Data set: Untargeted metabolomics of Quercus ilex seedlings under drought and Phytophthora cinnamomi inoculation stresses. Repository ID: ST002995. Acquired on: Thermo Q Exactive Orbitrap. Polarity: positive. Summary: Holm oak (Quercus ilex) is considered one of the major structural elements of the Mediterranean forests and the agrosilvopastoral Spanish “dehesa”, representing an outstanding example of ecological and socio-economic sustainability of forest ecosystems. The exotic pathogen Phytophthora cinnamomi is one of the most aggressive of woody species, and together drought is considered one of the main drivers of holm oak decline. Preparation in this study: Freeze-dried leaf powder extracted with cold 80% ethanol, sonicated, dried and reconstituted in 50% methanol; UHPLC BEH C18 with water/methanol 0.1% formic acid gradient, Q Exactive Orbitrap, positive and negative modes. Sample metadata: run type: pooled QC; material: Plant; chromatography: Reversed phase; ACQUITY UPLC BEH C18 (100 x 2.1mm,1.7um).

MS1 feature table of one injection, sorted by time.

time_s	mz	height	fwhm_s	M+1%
375	449.1069	1.7e6	3	25
375	189.1269	1.7e6	4	-
375	378.2478	1.5e6	3	-
375	165.1270	6.2e6	3	13
375	399.2709	3.8e6	4	22
375	465.2322	1.8e6	3	20
375	495.2424	1.7e6	3	27
376	378.2356	6.0e6	2	18
376	350.2166	4.6e6	3	18
376	333.1901	4.5e6	3	17
376	356.2536	3.1e6	3	20
376	223.1325	2.5e6	3	-
376	575.2663	1.5e6	3	-
376	325.1616	1.4e6	2	-
376	475.2139	5.4e6	2	21
376	769.2663	1.6e6	2	47
376	453.2320	2.9e6	3	17
376	216.1954	1.8e6	5	-
377	269.0691	6.7e6	3	-
377	125.0594	2.9e6	2	-
377	75.4987	1.9e6	1	-
377	149.0958	1.1e7	3	12
377	109.0645	3.0e6	4	-
377	185.1169	2.8e6	3	13
377	81.0696	1.6e6	4	-
377	139.1114	9.7e6	3	11
377	75.6103	2.2e6	1	-
377	78.0527	1.7e6	3	-
377	331.7557	1.5e6	2	-
377	371.2150	1.3e6	2	45
378	362.2405	1.0e7	4	44
378	368.2185	5.7e6	3	-
378	77.9413	5.0e6	4	-
378	724.5681	3.0e6	4	46
378	114.0912	2.4e6	3	-
378	340.7824	2.3e6	3	-
378	75.6112	2.3e6	2	-
378	458.7695	1.8e6	2	73
378	78.0537	1.7e6	3	-
378	369.2154	1.6e6	3	52
378	199.1324	1.4e6	3	-
378	75.5002	7.9e6	2	-
378	696.5370	7.4e6	3	41
378	75.4990	6.2e6	3	-
378	77.9426	5.6e6	4	-
378	340.7391	2.9e6	3	-
378	105.0696	2.9e6	5	13
378	698.4839	2.8e6	2	89
378	85.0635	2.4e6	3	-
378	717.4660	2.3e6	3	36
378	170.1535	3.0e6	5	-
378	331.2532	2.5e6	2	-
378	211.1298	2.1e6	3	-
378	366.7141	5.2e6	3	58
378	265.1066	2.8e6	3	20
378	368.7206	2.0e6	3	-
378	91.0539	1.3e6	5	-
379	401.1586	9.6e6	3	23
379	255.0898	6.6e6	5	10
379	93.0696	5.9e6	5	8
379	419.1693	4.6e6	3	23
379	167.1426	3.9e6	3	15
379	382.7277	2.8e6	3	47
379	235.1325	2.4e6	3	15
379	205.0857	1.3e6	3	-
379	217.1220	1.3e6	3	-
379	287.2363	1.3e6	3	-
379	253.1429	6.5e6	3	17
379	271.1535	3.9e6	3	14
379	441.1510	3.6e6	3	25
379	306.1906	2.9e6	3	17
379	239.1637	1.3e6	3	-
379	97.0646	2.9e6	3	-
379	95.0853	2.1e6	5	-
380	287.0544	1.5e6	3	-
380	491.1174	3.9e6	3	22
380	191.1426	4.7e6	3	15
380	513.0994	1.5e6	3	26
381	669.2718	2.5e6	3	32
381	371.1480	2.4e6	8	24
381	123.0801	1.8e6	6	-
382	447.1827	3.5e6	4	21
382	247.1299	3.2e6	3	14
382	225.1481	2.9e6	6	15
382	339.2510	1.9e6	3	39
382	471.2190	4.9e6	3	23
382	389.1586	4.0e6	4	24
382	413.2137	2.9e6	3	19
382	202.1433	2.7e6	3	12
382	241.1429	2.6e6	3	15
382	731.5026	2.5e6	2	37
382	567.2036	1.6e6	3	25
382	98.9839	1.2e7	16	-
382	399.2709	7.1e6	3	21
382	595.2348	3.5e6	3	30
382	323.2574	2.8e6	3	22
383	211.1688	7.1e6	3	13
383	429.1511	1.5e6	3	22
383	385.1825	1.3e6	3	19
383	251.1612	6.3e6	4	14
383	509.1621	2.4e6	3	25
383	515.2452	2.3e6	3	25
383	209.1142	2.3e6	3	-
383	609.2294	2.1e6	3	35
383	473.1984	4.4e6	3	22
383	489.2297	4.1e6	4	25
383	169.1219	3.7e6	3	10
383	145.0856	2.6e6	4	-
383	335.1330	2.3e6	4	17
383	267.1561	2.0e6	3	15
383	341.1376	1.6e6	3	21
383	183.1377	1.6e6	3	-
383	506.1863	1.4e6	3	-
383	349.1486	1.3e6	3	-
384	511.1412	3.1e6	3	21
384	196.0025	5.9e6	151	-
384	533.2342	3.9e6	2	31
384	211.1299	3.0e6	3	13
384	521.1984	1.3e6	7	29
384	639.2398	3.5e6	3	39
384	523.1777	1.9e6	3	25
384	597.2123	1.7e6	3	30
384	563.2453	1.5e6	3	32
385	247.0936	8.4e6	3	13
385	433.2056	1.5e6	10	-
385	229.0855	5.8e6	3	13
385	509.2582	3.6e6	3	30
385	397.2189	3.6e6	3	20
385	351.2248	3.3e6	3	18
385	329.2428	2.7e6	3	18
385	415.1721	2.3e6	3	25
385	399.2348	2.0e6	3	21
385	213.1844	1.6e6	3	-
385	526.2848	1.5e6	3	24
385	274.1063	1.4e6	3	30
385	195.1740	1.9e6	3	14
386	529.8809	5.9e6	3	64
386	427.1931	4.6e6	6	25
386	507.1827	1.1e7	3	27
386	518.8899	5.1e6	3	64
386	185.1170	1.9e6	3	-
386	111.0802	1.4e6	3	-
386	611.1384	3.3e6	3	33
386	502.2272	1.8e6	3	21
386	406.2427	1.5e6	3	23
387	453.3427	4.5e6	3	55
387	244.1903	3.1e6	3	12
387	464.3336	2.3e6	3	60
387	633.1203	1.7e6	3	36
387	371.2056	1.5e6	3	19
387	227.1637	7.4e6	3	14
387	491.1879	2.9e6	4	25
387	263.2324	1.7e6	3	-
387	172.1328	7.5e6	3	10
387	609.2294	7.4e6	3	35
387	359.1482	6.1e6	3	23
387	491.1175	4.3e6	3	27
387	389.1587	3.8e6	3	22
387	361.1639	3.3e6	3	26
387	186.1485	3.1e6	3	12
387	513.0994	2.8e6	3	29
387	272.2215	2.7e6	3	18
387	187.1325	2.5e6	5	12
387	521.1622	1.6e6	3	24
388	537.1932	6.2e6	3	26
388	503.2455	2.5e6	4	-
388	399.1407	2.2e6	3	23
388	377.1587	1.9e6	3	23
388	545.2196	1.8e6	3	25
388	575.2665	1.4e6	4	32
388	131.0489	2.0e6	8	-
388	345.1690	1.4e6	3	24
388	129.0543	2.4e6	17	-
388	327.1584	1.8e6	3	-
389	109.1010	8.3e6	4	10
389	155.1063	7.3e6	3	9
389	183.1012	6.3e6	3	11
389	529.2037	5.2e6	3	30
389	137.0958	4.1e6	3	10
389	197.1170	2.3e6	3	14
389	215.1275	1.8e6	3	-
389	457.2037	1.6e6	4	25
389	371.1669	4.2e6	5	-
389	393.1876	3.4e6	4	21
389	218.1383	1.8e6	3	-
389	399.2710	6.8e6	5	23
389	567.2404	2.9e6	3	27
389	287.1249	2.5e6	3	19
389	241.2031	2.2e6	3	29
390	267.1199	9.0e6	3	12
390	227.1273	5.0e6	3	14
390	177.1634	2.5e6	3	14
390	397.2190	2.3e6	3	20
390	195.1740	1.5e6	3	-
390	137.1322	2.5e6	8	-
390	355.1721	7.3e6	3	19
390	453.1723	1.8e6	3	19
391	487.2141	8.0e6	4	23
391	195.1351	2.8e6	3	13
391	399.1984	1.7e6	3	22
